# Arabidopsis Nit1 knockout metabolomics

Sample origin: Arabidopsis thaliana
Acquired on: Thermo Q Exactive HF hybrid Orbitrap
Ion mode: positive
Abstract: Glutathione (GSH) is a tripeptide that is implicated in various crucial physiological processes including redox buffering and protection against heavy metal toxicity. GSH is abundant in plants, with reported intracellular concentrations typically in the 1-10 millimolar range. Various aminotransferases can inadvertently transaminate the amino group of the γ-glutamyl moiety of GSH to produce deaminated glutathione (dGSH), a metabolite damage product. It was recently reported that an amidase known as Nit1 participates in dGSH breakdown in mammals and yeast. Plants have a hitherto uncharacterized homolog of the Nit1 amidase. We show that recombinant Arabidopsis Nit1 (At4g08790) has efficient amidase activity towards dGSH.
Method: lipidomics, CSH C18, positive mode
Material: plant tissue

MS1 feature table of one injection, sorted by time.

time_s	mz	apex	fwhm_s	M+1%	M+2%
620	719.6479	6.3e5	4	-	-
621	297.2582	1.7e6	5	-	-
621	217.1953	1.4e6	6	-	-
621	177.1642	6.1e5	7	-	-
621	204.1833	5.0e5	4	-	-
621	369.3524	1.5e6	4	39	-
621	271.2425	9.6e5	6	-	-
621	666.6193	1.1e6	4	52	-
622	203.1798	2.4e6	4	-	-
622	367.3364	1.2e6	4	28	-
622	808.5498	1.1e6	5	46	9
622	205.1955	1.0e6	3	-	-
622	404.7786	6.5e5	5	55	-
622	163.1482	5.8e5	3	-	-
622	231.2110	5.5e5	4	-	-
622	191.1796	1.8e6	4	-	-
622	727.5799	5.0e5	3	-	-
623	214.1057	7.3e5	29	-	-
624	848.7717	1.4e6	4	58	20
624	680.6229	7.5e5	5	-	-
624	424.7942	6.3e5	4	62	-
624	412.4033	5.8e5	3	-	-
624	411.4002	1.1e6	3	-	-
625	750.7136	2.4e6	4	59	18
625	477.4463	3.6e6	3	38	6
625	755.6689	1.6e6	4	50	16
625	874.7875	1.2e6	4	70	21
625	853.7267	6.5e5	4	57	-
625	216.9231	6.4e5	8	-	-
625	879.7425	6.3e5	4	69	-
625	414.2702	5.6e5	6	-	-
626	836.7294	8.2e5	4	67	29
627	413.2669	2.1e6	6	-	-
627	920.8596	1.2e6	4	-	-
628	324.2174	7.8e5	7	24	-
629	921.8636	8.9e5	3	41	-
629	926.8188	1.9e6	3	63	33
629	900.8033	1.8e6	5	54	20
629	209.0812	1.5e6	3	13	-
629	191.0707	1.2e6	3	-	-
629	931.7742	6.8e5	3	65	-
629	167.0341	5.0e5	5	-	-
629	905.7581	5.0e5	7	74	31
629	663.6089	4.8e5	4	43	-
630	689.6245	1.6e6	3	61	20
630	327.3051	1.1e6	4	-	-
630	311.2739	6.8e5	4	-	-
631	271.2425	9.3e5	5	12	-
631	245.2269	8.7e5	5	-	-
631	149.1328	7.6e5	4	-	-
631	285.2581	6.3e5	5	-	-
631	313.2895	6.2e5	4	-	-
631	137.1327	4.8e5	5	-	-
631	413.8020	4.8e5	5	66	-
631	163.1483	4.8e5	5	-	-
632	299.2738	2.1e6	4	21	-
632	203.1797	1.8e6	4	18	-
632	217.1952	1.1e6	4	25	-
632	339.3052	1.0e6	4	23	-
632	205.1955	1.0e6	4	-	-
632	191.1796	8.4e5	3	-	-
632	231.2109	7.8e5	4	26	-
632	130.1616	4.8e5	7	-	-
632	694.6512	3.6e6	3	56	13
632	699.6065	1.5e6	3	58	14
632	279.2322	9.7e5	3	22	-
632	219.2111	9.0e5	4	-	-
632	399.3990	7.9e5	2	25	-
632	677.6243	7.4e5	2	49	-
632	177.1642	6.7e5	4	-	-
632	193.1956	5.7e5	2	-	-
632	806.5349	4.9e5	5	52	-
634	160.0231	5.7e5	9	-	-
635	279.1529	8.1e5	3	15	-
635	880.7924	1.2e6	4	70	27
635	926.8190	6.2e5	4	-	-
635	216.9231	5.9e5	9	-	-
636	226.9517	7.9e5	10	-	-
637	790.7452	2.0e6	4	58	17
637	698.6830	1.1e6	4	54	-
637	795.7007	7.2e5	4	61	19
639	409.3835	3.7e6	3	30	5
639	816.7610	3.0e6	3	64	18
639	413.2668	1.9e6	7	31	-
639	392.7786	1.3e6	5	38	-
639	821.7161	1.0e6	4	59	21
639	749.6243	1.8e6	3	50	15
639	784.5501	1.7e6	5	42	12
639	782.7609	8.6e5	3	71	24
639	463.4305	7.1e5	3	37	-
639	787.7165	5.2e5	3	57	-
639	1027.8467	1.9e6	3	68	26
639	562.5358	9.1e5	8	42	-
639	820.5504	7.6e5	3	58	-
639	890.0508	7.4e5	3	68	-
640	1022.8918	4.0e6	5	82	34
640	847.7318	3.7e6	3	67	20
640	410.7786	1.7e6	4	64	-
640	425.8019	7.9e5	5	53	-
640	327.3050	6.7e5	8	-	-
640	678.6279	5.6e5	4	-	-
640	325.2897	4.9e5	3	-	-
641	214.1021	1.5e6	35	-	-
642	715.5804	1.3e6	5	-	-
642	299.2738	1.3e6	4	18	-
642	243.2111	1.2e6	3	12	-
642	677.6250	9.8e5	6	-	-
642	380.2800	8.1e5	78	-	-
642	1074.0003	2.0e6	4	84	31
642	173.6595	1.6e6	4	14	-
642	285.2582	1.5e6	4	20	-
642	161.1327	1.2e6	4	8	-
642	175.1487	1.2e6	3	-	-
642	147.1171	1.1e6	3	-	-
642	173.6644	1.1e6	4	-	-
642	257.2268	9.5e5	4	27	-
642	173.9103	8.4e5	4	-	-
642	135.1170	8.3e5	4	-	-
642	203.1797	7.0e5	3	-	-
642	149.1328	5.7e5	5	-	-
642	173.9152	5.4e5	4	-	-
642	721.6626	4.8e5	5	-	-
642	189.1641	4.8e5	3	-	-
643	131.1630	2.4e6	3	-	-
644	716.5845	5.6e5	6	-	-
645	880.7921	4.4e6	3	72	23
645	778.7446	7.6e5	3	62	-
645	795.6998	5.1e5	5	-	-
646	747.6093	1.4e6	6	61	19
646	395.3679	1.2e6	5	39	-
646	885.7465	7.8e5	2	60	-
646	808.5500	6.5e5	3	62	17
646	404.7784	4.8e5	6	47	-
647	738.7139	6.6e5	5	69	26
647	856.7912	5.8e5	4	66	-
647	130.1614	4.8e5	7	-	-
649	409.3836	4.6e6	3	25	-
649	997.7998	2.0e6	9	73	25
649	749.6969	1.8e6	3	72	16
649	411.3998	1.5e6	3	36	-
649	713.6222	1.3e6	3	42	13
649	902.8190	1.3e6	4	63	25
649	708.6672	7.9e5	3	54	-
649	876.8035	6.6e5	4	60	12
649	907.7746	5.0e5	3	70	-
649	747.6823	5.0e5	6	66	-
649	928.8343	7.3e5	3	90	30
649	830.7765	6.1e5	3	60	-
651	216.0949	1.1e6	143	7	-
651	214.0743	6.7e5	17	-	-
652	424.7943	3.7e6	5	64	-
652	848.5818	1.2e6	6	52	23
654	411.7864	1.8e6	4	61	-
654	822.5660	6.6e5	4	-	-
655	324.2174	7.9e5	53	27	-
656	696.6670	1.3e6	4	56	15
656	701.6223	1.2e6	4	49	17
656	983.8209	1.0e6	3	66	25
656	279.1527	8.9e5	6	-	-
657	978.8654	3.8e6	4	76	34
657	409.3836	1.3e6	4	41	-
657	890.7638	7.4e5	3	49	-
657	1022.8913	5.6e5	3	62	-
657	868.8288	1.3e6	4	-	-
657	939.9133	1.2e6	3	47	28
658	913.7791	1.7e6	5	78	27
658	613.5720	1.2e6	5	48	-
658	423.3992	2.5e6	4	31	9
658	806.5348	2.1e6	6	52	22
658	403.7709	1.6e6	5	53	-
658	383.3680	8.4e5	4	34	-
658	830.7769	8.3e5	4	58	28
659	214.1022	1.2e6	9	-	-
660	392.7787	7.0e5	5	30	-
661	784.5501	9.7e5	4	38	9
662	844.7926	9.7e5	5	71	44
662	562.5358	1.3e6	4	51	11
662	395.3679	1.0e6	5	38	-
662	463.4306	8.7e5	4	36	-
662	327.3051	8.5e5	5	-	-
662	839.7060	5.6e5	4	63	-
662	727.7178	5.1e5	4	29	-
663	325.2896	5.7e5	4	-	-
663	339.3054	4.8e5	5	35	-
664	726.7140	9.4e5	4	-	-
665	851.6008	9.6e5	5	-	-
665	780.7600	5.9e5	4	-	-
665	870.8067	4.9e5	3	63	-
665	214.0804	1.8e6	63	-	-
666	132.1385	6.6e5	122	-	-
666	850.5973	2.0e6	5	-	-
666	913.7788	1.7e6	3	73	25
666	410.7786	9.7e5	5	39	-
666	613.5721	6.2e5	3	-	-
668	398.3869	2.8e6	4	-	-
668	696.6667	8.6e5	4	54	-
670	1025.8313	2.1e6	9	75	30
670	747.6092	1.7e6	3	64	17
670	562.5356	1.1e6	4	32	-
670	953.8104	1.1e6	3	63	30
670	409.3836	6.7e5	5	-	-
670	990.9389	4.9e5	4	88	39
670	930.8499	4.9e5	5	72	-
670	681.6348	5.6e5	3	57	-
671	214.1021	1.4e6	8	-	-
671	219.0479	8.4e5	141	-	-
672	1000.8495	7.4e5	4	80	29
672	956.8663	5.0e5	4	66	33
672	808.5502	3.3e6	5	58	19
672	404.7786	2.9e6	5	47	-
674	214.1057	6.7e5	11	-	-
675	858.8080	1.6e6	4	60	25
675	863.7635	5.1e5	3	42	-
676	848.5813	6.1e5	6	67	-
676	727.6380	1.9e6	5	58	16
676	424.7943	1.7e6	5	57	-
676	130.1615	5.7e5	24	-	-
677	722.6827	3.7e6	4	49	12
677	915.7945	1.7e6	5	73	25
677	613.5719	8.5e5	5	57	19
677	409.3836	5.1e5	5	-	-
679	846.8081	3.0e6	3	64	24
679	1006.8967	1.3e6	4	79	39
679	411.7864	8.3e5	6	58	-
679	851.7631	7.1e5	3	-	-
680	413.8021	2.6e6	5	51	-
680	826.5975	1.1e6	5	44	-
680	414.2704	8.8e5	21	16	-
680	317.1153	6.1e5	29	-	-
682	858.8079	3.1e6	4	64	21
682	863.7633	9.8e5	3	72	24
683	413.2669	2.8e6	18	-	-
683	898.8392	2.5e6	4	76	26
683	149.0279	7.5e5	5	-	-
683	903.7948	6.5e5	3	65	24
683	807.5377	5.8e5	5	-	-
684	806.5346	1.2e6	6	-	-
684	403.7708	7.9e5	5	46	-
684	323.1971	5.6e5	24	16	-
685	910.8392	5.0e6	3	72	25
685	915.7948	1.3e6	4	66	19
685	613.5720	5.8e5	6	62	-
685	279.1456	5.1e5	5	-	-
686	214.1018	1.3e6	26	-	-
686	545.5091	3.9e6	4	48	9
686	846.8079	3.6e6	4	69	18
686	851.7631	1.5e6	3	54	16
689	425.8020	2.5e6	4	59	-
689	698.6613	1.8e6	3	53	19
689	1003.8976	9.5e5	4	-	-
689	244.2170	8.0e5	3	26	-
689	244.4677	5.8e5	3	-	-
690	997.8155	1.2e6	4	76	40
690	1004.9061	9.9e5	4	54	22
690	850.5972	8.8e5	3	53	10
693	279.1415	5.6e5	77	-	-
694	226.9517	8.6e5	53	-	-
694	214.1020	1.4e6	11	-	-
694	279.1776	4.8e5	66	-	-
695	216.9231	8.3e5	52	-	-
695	409.3837	4.8e5	4	34	-
695	808.5503	1.9e6	5	54	18
695	397.3835	1.8e6	3	39	-
695	404.7786	1.6e6	4	51	-
695	209.0811	1.4e6	5	18	-
695	281.1654	1.4e6	140	-	-
695	191.0706	1.3e6	4	14	-
695	492.4053	6.1e5	25	32	-
697	1059.0006	1.5e6	4	79	30
697	912.8549	1.2e6	3	72	30
697	891.7945	1.1e6	3	77	27
697	367.2679	1.0e6	114	-	-
697	144.1750	7.6e5	142	-	-
697	130.1617	4.8e5	5	-	-
697	848.8229	2.4e6	4	67	21
697	613.5721	1.2e6	4	45	-
699	1016.9171	1.4e6	4	74	37
699	447.3476	5.0e5	13	-	-
700	181.4217	1.9e6	5	-	-
700	313.2891	1.7e6	4	17	-
700	247.2424	1.2e6	4	-	-
700	738.7006	7.2e5	3	-	-
700	145.1015	7.1e5	2	-	-
700	193.1954	7.1e5	4	-	-
700	938.8695	7.0e5	6	-	-
700	179.1796	5.4e5	4	-	-
701	147.1170	3.6e6	5	15	-
701	181.1709	3.4e6	5	14	-
701	257.2266	3.2e6	4	25	-
701	707.6718	2.4e6	5	40	27
701	219.2110	2.3e6	4	-	-
701	181.1761	2.1e6	5	16	-
701	287.2737	2.0e6	4	33	-
701	386.3780	1.9e6	5	34	-
701	229.1954	1.7e6	5	-	-
701	215.1797	1.4e6	4	-	-
701	181.4269	1.3e6	4	-	-
701	285.2579	1.1e6	4	-	-
701	201.1640	9.6e5	4	-	-
701	245.2267	8.9e5	4	-	-
701	751.7083	8.2e5	5	-	-
701	299.2738	7.8e5	3	-	-
701	367.3369	6.4e5	3	-	-
701	159.1170	6.3e5	4	-	-
701	260.2458	6.2e5	2	-	-
701	243.2110	4.9e6	5	20	-
701	175.1483	3.8e6	5	17	-
701	135.1170	3.1e6	5	9	-
701	203.1797	2.5e6	5	-	-
701	149.1327	2.3e6	5	-	-
701	233.2267	1.5e6	4	-	-
701	273.2580	1.4e6	5	-	-
701	205.1954	1.4e6	5	-	-
701	133.1013	1.3e6	4	-	-
701	371.3123	1.3e6	2	-	-
701	745.6270	1.2e6	4	51	-
701	378.1782	1.2e6	3	-	-
701	360.8279	1.1e6	3	-	-
701	163.1483	7.8e5	3	-	-
701	939.8714	7.0e5	2	-	-
701	737.6956	7.0e5	5	-	-
701	301.2892	6.6e5	4	-	-
702	189.1640	2.2e6	4	-	-
702	259.2423	2.0e6	5	-	-
702	217.1953	1.3e6	5	-	-
702	360.8344	1.0e6	5	-	-
702	752.7245	5.8e5	2	-	-
702	261.2580	5.3e5	4	-	-
702	162.1360	8.0e5	3	-	-
702	271.2424	6.6e5	3	-	-
702	826.5974	9.8e5	2	65	-
702	732.6619	7.8e5	5	-	-
703	812.5807	3.0e6	4	42	-
703	413.8016	1.5e6	3	-	-
703	836.8229	5.9e5	3	36	-
704	912.8548	1.0e6	3	69	-
704	952.8857	1.6e6	4	93	32
704	406.7939	1.0e6	4	43	-
704	613.5716	8.5e5	3	51	-
704	891.7942	6.7e5	3	68	-
704	414.3037	5.1e5	4	41	-
705	931.8258	7.0e5	3	80	-
705	425.8021	5.0e5	6	78	-
706	698.6613	2.3e6	4	58	18
706	1005.9147	9.5e5	3	90	-
706	244.7209	7.7e5	4	-	-
706	244.9718	5.9e5	4	-	-
707	129.1024	5.3e5	26	-	-
707	392.7785	3.2e6	4	42	-
707	999.8311	6.9e5	4	100	40
708	545.5090	2.0e6	3	44	10
708	874.8392	1.8e6	3	72	24
708	619.6187	1.5e6	3	45	14
708	279.1528	1.1e6	6	11	-
708	216.9231	4.9e5	13	-	-
709	919.8254	1.6e6	3	66	24
709	226.9515	5.5e5	14	-	-
710	966.9022	1.3e6	3	76	26
710	908.8654	9.7e5	3	57	-
711	413.2668	2.3e6	7	29	-
711	808.5496	5.4e5	3	49	-
711	132.1385	6.8e5	36	-	-
712	141.0006	4.7e6	72	7	-
713	940.8856	6.3e5	5	83	-
713	874.8389	6.3e5	3	89	-
714	214.1056	6.5e5	14	-	-
714	1049.9043	3.4e6	3	86	38
714	749.6968	2.3e6	3	52	13
714	766.7239	8.0e5	3	52	-
714	1071.9598	4.9e5	3	101	19
715	824.8229	1.2e6	4	64	30
715	840.6127	1.0e6	3	56	-
715	420.8100	6.8e5	4	60	-
715	980.7809	6.5e5	2	101	-
716	1127.0630	2.7e6	3	86	40
717	812.5808	1.5e6	3	45	15
717	406.7942	1.3e6	2	47	-
717	369.3520	1.1e6	4	27	-
717	952.9065	9.1e5	2	49	-
717	323.1970	7.3e5	3	-	-
717	951.7954	6.5e5	1	-	-
717	532.4401	6.3e5	3	-	-
717	392.7784	1.6e6	2	41	-
717	784.5496	1.5e6	4	49	-
717	613.5718	6.5e5	4	44	-
717	339.3052	5.2e5	3	38	-
718	864.8543	1.1e6	3	-	-
718	985.8728	6.5e5	3	74	-
718	914.8703	5.0e6	3	76	-
718	959.8568	4.0e6	3	74	30
718	698.6611	2.6e6	3	51	13
718	214.0743	7.3e5	57	-	-
718	238.7208	5.7e5	3	-	-
718	1018.2888	1.1e6	2	105	-
719	619.6184	1.7e6	3	61	11
719	1006.8889	8.8e5	2	72	-
719	921.8405	8.1e5	3	52	-
719	1006.9381	5.1e5	3	67	-
720	894.6598	6.7e5	2	51	-
720	950.8913	5.4e5	2	-	-
